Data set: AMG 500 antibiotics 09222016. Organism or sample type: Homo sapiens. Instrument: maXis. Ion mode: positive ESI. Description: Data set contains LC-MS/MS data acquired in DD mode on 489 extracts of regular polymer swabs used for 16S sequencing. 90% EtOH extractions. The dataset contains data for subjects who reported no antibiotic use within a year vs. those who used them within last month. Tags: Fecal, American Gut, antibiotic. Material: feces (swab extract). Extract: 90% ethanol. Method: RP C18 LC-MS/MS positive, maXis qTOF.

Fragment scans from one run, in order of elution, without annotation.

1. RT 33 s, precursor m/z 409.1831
mz_array = [90.053,134.095,261.129,273.739,338.259,349.184,365.116,407.188,407.330,409.182]
intensity_array = [1.3,1.7,1.1,1.1,1.2,5.5,1.5,26.1,1.3,100.0]

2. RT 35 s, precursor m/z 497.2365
mz_array = [146.087,158.038,255.109,437.058,437.233,451.216,453.212,495.143,495.244,497.236]
intensity_array = [0.9,0.9,0.6,0.7,3.0,0.7,1.0,1.4,11.3,100.0]

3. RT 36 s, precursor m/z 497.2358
mz_array = [220.043,237.057,240.975,297.077,305.147,312.991,437.227,495.150,495.243,497.238]
intensity_array = [0.7,0.9,0.8,1.0,1.3,0.7,1.4,1.1,14.9,100.0]

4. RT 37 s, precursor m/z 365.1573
mz_array = [155.088,204.073,234.135,305.156,310.905,321.124,341.191,363.164,363.272,365.158]
intensity_array = [1.4,1.4,1.5,1.5,1.4,1.5,1.5,49.1,1.6,100.0]

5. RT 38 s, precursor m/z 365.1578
mz_array = [99.118,149.023,217.092,249.125,305.157,363.073,363.164,365.158]
intensity_array = [1.3,1.1,1.0,1.7,6.0,1.3,49.8,100.0]

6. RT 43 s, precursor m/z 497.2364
mz_array = [229.075,286.871,332.143,367.082,381.098,393.651,494.195,495.133,495.237,497.236]
intensity_array = [2.0,1.9,1.9,2.0,2.8,2.2,1.9,6.0,17.8,100.0]

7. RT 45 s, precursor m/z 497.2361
mz_array = [122.060,135.124,243.125,270.974,401.489,438.243,459.117,495.144,495.238,497.237]
intensity_array = [1.7,2.2,1.9,2.1,2.3,2.4,2.1,2.9,19.1,100.0]

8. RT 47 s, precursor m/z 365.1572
mz_array = [83.057,149.024,176.976,264.091,303.074,305.157,342.250,363.163,363.253,365.159]
intensity_array = [2.5,2.3,3.1,2.5,2.5,9.6,2.8,100.0,2.8,83.2]

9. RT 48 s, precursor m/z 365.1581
mz_array = [185.092,222.124,231.025,305.155,306.161,321.117,336.814,344.160,363.164,365.157]
intensity_array = [2.6,2.4,2.6,2.7,2.9,4.7,2.6,2.6,68.2,100.0]

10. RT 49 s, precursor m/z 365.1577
mz_array = [135.026,157.077,207.042,215.063,256.089,281.889,305.155,350.203,363.161,365.158]
intensity_array = [6.0,4.4,4.3,4.5,6.3,4.2,16.7,5.4,67.9,100.0]

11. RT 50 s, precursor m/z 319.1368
mz_array = [89.061,110.073,165.010,175.085,201.128,216.080,246.074,247.078,317.188,319.137]
intensity_array = [8.0,4.0,5.1,6.6,9.6,4.1,4.1,6.7,7.4,100.0]

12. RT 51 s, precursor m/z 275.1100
mz_array = [142.086,175.122,199.145,204.014,216.938,229.066,229.998,241.914,269.014,275.108]
intensity_array = [4.5,5.7,5.2,4.4,5.0,4.7,4.9,7.8,5.0,100.0]

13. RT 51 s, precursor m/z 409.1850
mz_array = [136.070,153.023,161.066,220.099,295.090,305.052,349.183,357.027,407.185,409.187]
intensity_array = [11.1,14.4,10.2,10.8,11.1,14.1,10.5,10.5,88.9,100.0]

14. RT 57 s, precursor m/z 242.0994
mz_array = [129.048,133.086,134.055,156.035,165.128,190.998,223.026,223.183,226.180,242.101]
intensity_array = [8.5,8.3,8.0,7.0,7.4,13.0,7.6,7.4,11.1,100.0]

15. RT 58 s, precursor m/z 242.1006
mz_array = [84.042,86.059,87.044,113.057,127.094,136.975,153.056,177.024,233.030,242.101]
intensity_array = [10.6,6.2,9.3,6.2,6.4,6.8,6.6,7.1,9.1,100.0]

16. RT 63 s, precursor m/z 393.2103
mz_array = [83.048,107.084,149.022,167.033,199.173,211.924,228.204,347.188,350.153,393.205]
intensity_array = [7.5,6.9,26.1,15.6,8.4,7.7,8.4,19.0,7.7,100.0]

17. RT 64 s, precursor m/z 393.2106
mz_array = [84.961,98.976,149.026,235.141,238.924,310.339,329.984,347.186,351.880,393.209]
intensity_array = [5.0,5.1,12.3,5.6,5.4,5.3,5.0,12.9,7.4,100.0]

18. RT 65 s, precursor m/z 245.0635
mz_array = [93.073,132.102,159.995,189.066,201.014,205.184,220.904,221.034,227.056,245.062]
intensity_array = [13.0,7.0,8.8,8.3,11.7,9.8,7.3,6.7,6.7,100.0]

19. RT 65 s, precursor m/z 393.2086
mz_array = [89.059,149.021,155.012,167.033,269.865,279.115,327.164,327.192,348.197,393.210]
intensity_array = [7.2,30.7,8.7,19.4,9.1,9.7,11.1,9.9,7.8,100.0]

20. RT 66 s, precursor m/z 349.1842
mz_array = [86.095,193.028,201.126,207.053,224.137,234.086,271.045,291.082,347.061,349.186]
intensity_array = [6.3,7.0,10.3,7.0,6.6,5.3,5.3,5.8,10.3,100.0]

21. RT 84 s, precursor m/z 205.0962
mz_array = [87.045,117.056,118.059,144.083,146.063,163.002,182.106,188.069,189.070,194.993]
intensity_array = [10.0,7.6,16.3,19.6,27.8,12.4,12.1,100.0,8.8,13.0]

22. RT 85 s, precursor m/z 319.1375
mz_array = [84.081,121.100,132.100,142.070,159.097,171.089,205.101,229.037,303.104,319.139]
intensity_array = [25.3,14.1,19.5,14.5,14.5,13.7,15.4,14.1,24.5,100.0]

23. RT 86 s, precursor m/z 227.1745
mz_array = [81.044,83.081,114.090,115.093,145.956,146.949,193.165,195.097,198.961,203.975]
intensity_array = [10.2,12.4,100.0,29.7,11.0,9.2,12.7,18.0,20.5,12.7]

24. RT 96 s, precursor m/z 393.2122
mz_array = [149.027,198.998,202.950,202.993,216.922,217.061,227.027,321.082,347.187,393.209]
intensity_array = [14.8,6.6,5.4,6.3,5.4,6.1,5.1,5.9,9.8,100.0]

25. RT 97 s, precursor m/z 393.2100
mz_array = [130.967,149.023,251.136,281.175,326.885,329.186,340.268,347.188,363.156,393.210]
intensity_array = [4.4,16.1,4.0,6.2,4.3,4.6,5.7,12.4,3.8,100.0]

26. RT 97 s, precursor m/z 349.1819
mz_array = [144.061,189.090,193.972,217.078,248.248,249.153,250.260,283.122,302.050,349.184]
intensity_array = [7.6,7.9,8.4,7.6,12.4,11.9,12.2,7.6,7.9,100.0]

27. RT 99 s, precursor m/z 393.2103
mz_array = [149.023,166.087,177.094,196.106,205.093,234.996,279.111,327.154,347.182,393.210]
intensity_array = [10.4,5.1,5.7,7.0,6.5,4.9,6.1,6.5,6.7,100.0]

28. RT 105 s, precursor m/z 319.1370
mz_array = [86.096,151.073,163.055,174.894,177.115,194.008,239.025,285.024,299.171,319.136]
intensity_array = [16.1,12.6,13.4,16.1,19.7,13.8,11.8,13.4,11.8,100.0]

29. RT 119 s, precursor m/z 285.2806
mz_array = [97.060,111.119,131.109,157.027,167.150,169.004,171.101,185.154,226.218,285.283]
intensity_array = [13.1,15.2,18.0,13.8,17.7,17.3,15.2,18.0,13.8,100.0]

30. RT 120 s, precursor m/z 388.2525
mz_array = [81.071,89.061,90.063,107.070,131.083,135.120,177.110,201.078,266.165,371.231]
intensity_array = [17.8,31.9,23.0,29.6,18.8,21.6,22.5,20.7,23.0,100.0]

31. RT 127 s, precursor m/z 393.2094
mz_array = [86.097,149.025,277.108,301.179,306.688,325.155,347.183,391.091,391.197,393.210]
intensity_array = [1.3,2.8,1.6,1.1,1.1,1.2,2.1,1.4,1.3,100.0]

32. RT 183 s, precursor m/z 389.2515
mz_array = [89.060,115.074,121.096,133.087,166.089,205.128,371.215,387.176,387.234,389.251]
intensity_array = [3.4,3.4,2.5,5.1,2.7,3.8,2.6,5.7,36.3,100.0]

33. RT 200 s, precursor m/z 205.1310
mz_array = [98.975,131.002,131.057,133.104,158.074,161.056,173.090,178.121,189.046,205.133]
intensity_array = [15.9,14.6,21.1,13.0,15.4,21.5,15.4,27.6,13.4,100.0]

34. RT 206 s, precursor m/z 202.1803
mz_array = [105.069,115.072,133.094,146.994,156.171,174.188,175.185,184.171,198.836,202.181]
intensity_array = [4.4,4.5,3.4,4.4,10.1,100.0,8.8,25.0,3.4,81.0]

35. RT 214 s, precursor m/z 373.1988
mz_array = [81.071,129.057,147.067,159.117,177.128,237.148,238.150,297.166,371.239,373.200]
intensity_array = [7.0,5.5,7.2,9.4,11.8,63.5,7.3,5.7,100.0,68.8]

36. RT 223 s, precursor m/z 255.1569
mz_array = [88.025,104.061,145.102,231.117,233.145,238.195,239.146,249.122,250.123,255.159]
intensity_array = [12.8,9.6,10.1,12.4,12.2,9.6,9.2,11.9,14.2,100.0]

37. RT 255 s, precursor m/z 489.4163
mz_array = [93.070,95.084,121.102,175.150,191.179,209.190,227.201,228.203,247.169,487.321]
intensity_array = [8.6,8.7,10.5,12.5,36.6,32.2,100.0,19.0,10.8,18.0]

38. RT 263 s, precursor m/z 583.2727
mz_array = [87.044,171.138,173.132,401.228,403.209,461.251,521.273,523.248,581.292,583.275]
intensity_array = [4.9,6.9,3.4,3.3,4.0,4.8,7.4,8.6,79.4,100.0]

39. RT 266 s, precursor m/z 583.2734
mz_array = [131.088,133.087,145.101,161.133,171.138,401.232,521.270,523.249,581.292,583.276]
intensity_array = [6.0,7.1,12.6,6.1,10.5,13.5,10.0,10.9,100.0,74.6]

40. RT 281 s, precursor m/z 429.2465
mz_array = [95.084,107.086,119.084,133.101,143.085,193.124,353.240,411.290,412.290,429.248]
intensity_array = [9.7,8.0,9.1,11.2,16.1,8.7,12.6,15.7,11.3,100.0]

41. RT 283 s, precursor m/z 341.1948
mz_array = [91.051,93.069,95.086,134.098,145.104,177.128,185.030,298.277,301.208,341.194]
intensity_array = [4.5,6.2,5.9,4.4,6.8,4.6,4.4,6.3,5.2,100.0]

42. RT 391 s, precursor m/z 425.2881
mz_array = [107.086,109.101,120.080,166.085,229.158,423.390,425.288]
intensity_array = [0.5,0.8,0.8,0.9,0.5,0.7,100.0]

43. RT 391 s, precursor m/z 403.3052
mz_array = [95.089,110.102,129.092,146.104,171.138,172.141,174.991,179.052,384.363,401.344]
intensity_array = [2.2,2.3,3.9,2.4,100.0,11.9,2.3,2.4,2.2,2.5]

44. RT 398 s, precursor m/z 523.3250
mz_array = [81.069,89.058,133.086,177.112,239.239,283.264,284.266,463.308,521.347,523.325]
intensity_array = [5.0,20.0,14.6,6.4,4.2,100.0,11.4,5.3,7.9,67.4]

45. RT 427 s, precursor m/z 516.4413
mz_array = [171.138,199.170,401.364,468.420,470.436,471.441,513.377,514.380,514.427,516.442]
intensity_array = [9.6,8.2,4.7,5.1,37.8,11.2,17.6,10.5,12.1,100.0]

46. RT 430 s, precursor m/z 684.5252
mz_array = [89.059,133.086,177.111,221.138,297.280,298.285,311.295,667.499,668.503,684.523]
intensity_array = [6.5,7.0,7.7,2.6,100.0,24.6,2.8,7.1,3.6,10.4]

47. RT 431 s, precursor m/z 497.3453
mz_array = [98.982,103.041,171.138,199.170,283.265,284.273,494.393,495.331,495.394,497.346]
intensity_array = [2.4,0.8,1.8,2.1,0.8,0.7,0.7,1.5,0.9,100.0]

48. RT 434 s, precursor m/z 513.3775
mz_array = [142.026,171.139,197.085,227.201,254.289,311.300,470.440,510.434,511.368,513.376]
intensity_array = [12.7,1.6,1.1,1.3,0.8,1.0,1.6,1.0,3.3,100.0]

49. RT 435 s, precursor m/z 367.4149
mz_array = [81.086,97.123,119.111,131.114,133.128,145.132,147.148,157.135,159.150,367.413]
intensity_array = [23.0,12.4,11.4,14.2,11.9,33.4,22.3,11.5,29.2,100.0]

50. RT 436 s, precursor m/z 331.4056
mz_array = [91.093,95.126,119.136,121.154,133.158,147.180,161.202,175.223,285.343,331.407]
intensity_array = [16.8,14.5,23.4,21.6,15.8,23.9,13.1,12.8,19.4,100.0]

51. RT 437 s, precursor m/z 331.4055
mz_array = [109.148,119.136,121.152,133.157,135.175,147.180,161.201,267.325,285.344,331.405]
intensity_array = [11.4,12.4,19.3,14.7,13.6,11.7,11.8,14.5,21.3,100.0]

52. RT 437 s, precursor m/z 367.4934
mz_array = [81.104,93.109,95.125,109.147,131.141,133.157,145.163,147.180,159.184,213.254]
intensity_array = [68.5,40.2,46.2,40.5,59.8,72.3,100.0,51.8,61.9,41.6]

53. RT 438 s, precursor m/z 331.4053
mz_array = [81.104,119.136,121.153,133.158,135.174,147.180,161.202,267.325,285.344,331.405]
intensity_array = [11.8,17.9,16.9,15.3,11.9,11.7,16.4,12.6,25.1,100.0]

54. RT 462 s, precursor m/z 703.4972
mz_array = [89.059,125.000,184.073,227.204,311.296,312.294,585.408,700.535,701.482,703.496]
intensity_array = [1.0,1.3,7.5,1.4,2.6,2.1,1.0,1.1,21.9,100.0]

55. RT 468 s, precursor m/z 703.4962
mz_array = [184.074,199.168,227.205,311.291,312.296,313.302,419.227,701.480,701.644,703.497]
intensity_array = [4.0,1.5,0.9,3.0,3.0,1.6,1.4,18.2,1.0,100.0]

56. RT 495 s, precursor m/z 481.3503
mz_array = [95.087,133.105,147.116,149.094,149.133,191.173,311.305,432.678,479.371,481.351]
intensity_array = [3.0,2.1,2.3,2.2,1.9,2.5,2.0,2.0,2.4,100.0]

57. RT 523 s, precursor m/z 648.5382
mz_array = [143.107,171.139,199.169,227.201,228.204,255.232,283.260,284.265,311.297,648.543]
intensity_array = [4.6,11.1,7.3,100.0,17.8,8.3,6.6,2.3,6.4,18.9]

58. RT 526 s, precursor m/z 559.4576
mz_array = [171.138,199.169,227.201,228.205,255.234,256.235,283.264,284.266,367.356]
intensity_array = [15.9,11.7,100.0,7.8,6.7,2.3,21.5,5.3,2.8]

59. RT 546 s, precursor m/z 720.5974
mz_array = [171.138,199.170,227.201,228.204,255.233,256.235,283.264,311.294,312.299,720.599]
intensity_array = [34.9,6.7,66.7,10.7,68.8,11.1,5.6,42.9,7.8,100.0]

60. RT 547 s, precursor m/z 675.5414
mz_array = [171.138,199.169,200.173,227.201,228.204,255.232,256.236,283.263,284.269,311.294]
intensity_array = [3.2,19.7,3.6,100.0,12.2,89.4,18.7,27.6,4.3,2.7]

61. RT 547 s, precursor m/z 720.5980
mz_array = [171.138,199.170,227.200,228.204,255.232,256.236,283.265,311.296,312.300,720.600]
intensity_array = [23.0,15.2,94.3,14.2,100.0,14.7,8.6,25.4,8.1,80.8]

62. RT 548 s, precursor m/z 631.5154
mz_array = [199.171,227.201,228.204,255.232,256.235,283.263]
intensity_array = [2.8,98.8,12.2,100.0,15.9,3.6]

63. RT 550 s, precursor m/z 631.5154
mz_array = [171.136,199.170,200.173,227.201,228.205,255.232,256.235,283.264,284.265]
intensity_array = [2.5,18.2,2.7,89.6,9.5,100.0,15.0,19.8,4.1]

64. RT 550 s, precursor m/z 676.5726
mz_array = [171.137,199.168,227.202,228.206,255.231,256.235,283.266,311.294,312.301,676.574]
intensity_array = [15.0,13.0,97.8,6.5,100.0,25.0,11.7,12.0,4.4,95.1]

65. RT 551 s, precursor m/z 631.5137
mz_array = [171.138,199.168,227.201,228.203,255.232,256.237,283.264,284.264,311.297,312.300]
intensity_array = [24.0,27.1,100.0,17.0,90.9,18.2,29.7,4.9,30.5,4.7]

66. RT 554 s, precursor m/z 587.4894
mz_array = [199.169,227.201,228.204,255.232,256.235,283.264,362.188,418.251,474.309,530.380]
intensity_array = [8.6,90.0,11.0,100.0,16.2,11.3,3.8,3.2,3.3,4.4]

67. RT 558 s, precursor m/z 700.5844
mz_array = [81.068,119.085,131.086,133.100,323.274,341.284,342.295,416.315,417.316,697.518]
intensity_array = [6.7,5.3,5.1,7.4,15.3,16.0,5.7,100.0,24.0,22.9]

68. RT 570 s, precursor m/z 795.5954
mz_array = [227.202,228.205,255.231,283.263,309.279,310.282,791.647,792.658,793.659,795.597]
intensity_array = [4.6,1.5,1.5,2.8,1.2,1.0,0.9,15.2,8.4,100.0]

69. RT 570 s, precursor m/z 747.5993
mz_array = [199.169,227.201,228.204,255.233,256.236,283.265,284.268,311.295,312.301]
intensity_array = [15.3,100.0,19.3,41.7,6.5,84.7,14.9,13.8,4.7]

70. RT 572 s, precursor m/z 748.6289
mz_array = [199.167,227.200,228.204,255.231,256.233,283.264,284.266,311.294,312.302,748.629]
intensity_array = [2.7,15.8,4.5,9.4,2.5,21.0,3.7,2.9,1.9,100.0]

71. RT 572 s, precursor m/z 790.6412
mz_array = [95.087,199.167,227.201,228.204,255.228,283.262,284.268,309.278,310.282,790.640]
intensity_array = [3.0,3.2,100.0,12.7,5.9,12.6,3.5,87.8,21.9,46.2]

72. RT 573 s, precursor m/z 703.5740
mz_array = [199.169,227.201,228.201,255.232,256.235,283.264,284.267,285.271,311.294,312.293]
intensity_array = [3.5,100.0,13.7,51.9,8.2,91.2,18.8,3.1,8.8,3.7]

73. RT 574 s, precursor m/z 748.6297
mz_array = [227.202,228.204,255.232,283.264,309.281,310.281,311.291,469.316,746.617,748.631]
intensity_array = [100.0,10.6,8.3,12.4,54.2,12.3,10.8,4.8,26.8,75.7]

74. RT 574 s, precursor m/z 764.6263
mz_array = [95.084,227.202,228.203,255.232,256.237,283.263,284.266,285.273,311.294,764.626]
intensity_array = [6.0,100.0,17.9,51.9,8.0,89.5,13.2,4.5,11.3,51.4]

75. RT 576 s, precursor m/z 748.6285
mz_array = [227.200,228.204,255.233,309.277,310.280,311.294,312.298,469.312,746.616,748.625]
intensity_array = [100.0,20.1,15.4,46.5,10.1,7.2,12.3,7.6,22.4,36.7]

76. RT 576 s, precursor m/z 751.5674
mz_array = [199.164,227.199,228.203,255.231,283.267,310.283,748.631,749.552,749.626,751.569]
intensity_array = [0.9,3.1,2.4,1.1,2.3,1.6,6.8,0.9,29.7,100.0]

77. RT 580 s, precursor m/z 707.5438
mz_array = [127.126,227.201,236.139,281.171,312.293,704.510,704.617,705.531,705.630,707.546]
intensity_array = [2.1,4.1,1.8,1.6,1.7,1.9,3.8,1.6,3.0,100.0]

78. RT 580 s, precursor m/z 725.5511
mz_array = [83.082,89.068,261.217,283.262,309.283,311.298,375.197,722.613,723.614,725.558]
intensity_array = [2.4,2.3,2.0,3.1,2.8,5.1,2.0,2.2,17.4,100.0]

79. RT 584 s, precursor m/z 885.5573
mz_array = [474.211,475.218,547.235,548.237,579.266,606.251,607.250,608.265,883.694,885.553]
intensity_array = [13.5,9.8,60.4,15.2,12.6,15.4,28.2,20.6,100.0,99.8]

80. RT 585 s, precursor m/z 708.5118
mz_array = [327.082,383.145,439.212,495.266,496.269,551.327,607.401,663.457,664.457,665.462]
intensity_array = [32.5,19.8,40.5,75.7,23.3,29.2,18.6,100.0,52.7,16.6]

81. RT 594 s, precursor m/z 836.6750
mz_array = [227.199,228.203,255.231,256.234,283.263,284.267,297.272,311.295,312.291,836.680]
intensity_array = [30.6,5.4,99.7,13.2,100.0,15.8,4.2,36.8,6.1,64.5]

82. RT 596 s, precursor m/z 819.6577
mz_array = [227.201,228.203,229.210,255.231,256.236,283.263,284.268,285.274,311.294,312.301]
intensity_array = [100.0,13.9,5.2,75.0,8.4,65.2,17.8,3.5,81.2,19.9]

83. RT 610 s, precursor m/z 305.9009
mz_array = [116.880,116.972,167.883,202.110,220.883,226.888,228.878,258.887,260.887,282.890]
intensity_array = [22.9,22.3,22.9,18.1,19.6,19.6,17.5,100.0,25.9,26.8]

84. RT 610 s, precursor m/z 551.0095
mz_array = [95.009,115.962,117.958,133.970,424.980,480.990,526.996,527.989,528.996,537.002]
intensity_array = [37.8,94.7,34.7,100.0,29.7,44.9,45.8,61.6,48.3,54.2]

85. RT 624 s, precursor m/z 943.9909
mz_array = [176.892,282.893,310.813,320.801,355.207,364.796,443.669,507.736,778.581,943.988]
intensity_array = [7.5,11.5,11.5,7.7,7.5,8.3,10.4,7.7,8.6,100.0]

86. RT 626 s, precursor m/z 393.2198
mz_array = [149.025,165.039,172.868,226.892,252.846,329.180,347.187,348.183,365.196,370.216]
intensity_array = [25.4,17.0,14.3,20.9,15.2,15.4,100.0,17.8,32.2,22.6]

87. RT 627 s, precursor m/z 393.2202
mz_array = [149.021,150.982,249.076,257.090,267.098,307.141,327.165,329.179,347.191,365.201]
intensity_array = [23.1,17.3,19.2,17.9,21.4,20.6,28.3,27.5,100.0,38.7]

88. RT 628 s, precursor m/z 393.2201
mz_array = [226.890,325.151,327.162,328.164,329.179,330.185,347.186,348.874,351.762,365.198]
intensity_array = [14.8,33.0,21.6,13.8,30.8,15.7,100.0,13.3,13.8,37.5]

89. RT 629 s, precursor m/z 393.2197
mz_array = [144.990,149.024,160.999,291.120,297.113,327.157,329.179,347.188,365.199,371.207]
intensity_array = [16.9,37.1,12.3,18.5,12.3,21.4,33.6,100.0,25.8,11.7]

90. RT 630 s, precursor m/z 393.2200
mz_array = [149.022,151.022,159.008,217.032,309.147,327.166,329.170,347.186,348.189,365.197]
intensity_array = [26.9,20.5,19.7,17.0,26.6,18.3,19.4,100.0,22.1,41.0]

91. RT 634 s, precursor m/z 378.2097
mz_array = [227.038,324.819,331.144,332.871,335.161,335.337,337.873,338.186,342.843,355.191]
intensity_array = [15.1,15.7,18.2,22.8,42.3,17.0,17.9,20.7,15.7,100.0]

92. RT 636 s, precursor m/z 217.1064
mz_array = [113.962,128.989,130.978,131.974,147.018,150.981,154.991,173.079,176.986,217.105]
intensity_array = [33.0,14.0,14.7,22.8,13.7,13.7,17.9,13.7,23.2,100.0]

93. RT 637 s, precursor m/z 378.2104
mz_array = [81.071,140.997,151.993,197.013,315.154,333.183,335.166,337.206,354.800,355.198]
intensity_array = [24.4,21.7,22.2,25.7,28.7,32.2,70.0,21.7,29.1,100.0]

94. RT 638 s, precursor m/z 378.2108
mz_array = [144.994,205.201,314.851,315.863,332.867,335.169,336.829,353.205,355.187,356.204]
intensity_array = [19.4,18.0,18.3,16.9,18.3,21.8,20.1,22.2,100.0,27.8]

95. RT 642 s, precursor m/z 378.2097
mz_array = [314.853,316.849,332.861,333.164,335.166,336.169,338.190,355.189,356.195,357.214]
intensity_array = [23.0,18.4,27.2,35.9,52.4,25.9,29.1,100.0,18.4,36.3]

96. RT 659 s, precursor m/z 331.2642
mz_array = [81.069,95.085,135.115,147.113,215.895,226.896,254.887,255.884,283.884,331.262]
intensity_array = [43.4,33.2,27.3,33.7,31.7,100.0,52.7,30.7,56.1,43.4]

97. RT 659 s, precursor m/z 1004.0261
mz_array = [115.054,593.224,655.968,714.748,799.062,827.636,922.000,943.993,945.002,1001.941]
intensity_array = [12.0,14.1,11.4,12.0,12.9,18.4,11.4,100.0,43.9,11.4]

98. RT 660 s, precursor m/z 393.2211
mz_array = [141.001,149.022,254.892,267.077,325.150,327.165,329.181,347.189,348.194,365.194]
intensity_array = [24.5,36.9,33.0,19.2,24.5,21.3,23.8,100.0,21.3,48.9]

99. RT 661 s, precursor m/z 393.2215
mz_array = [149.025,168.993,257.084,327.160,329.180,330.175,345.177,347.187,348.186,365.200]
intensity_array = [30.3,13.3,13.8,19.6,36.3,14.6,15.4,100.0,23.0,20.9]

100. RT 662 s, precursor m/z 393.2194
mz_array = [149.025,208.090,307.135,318.351,327.159,329.174,337.185,347.189,348.194,365.195]
intensity_array = [29.7,10.9,13.8,10.3,12.4,41.7,12.8,100.0,31.6,27.0]
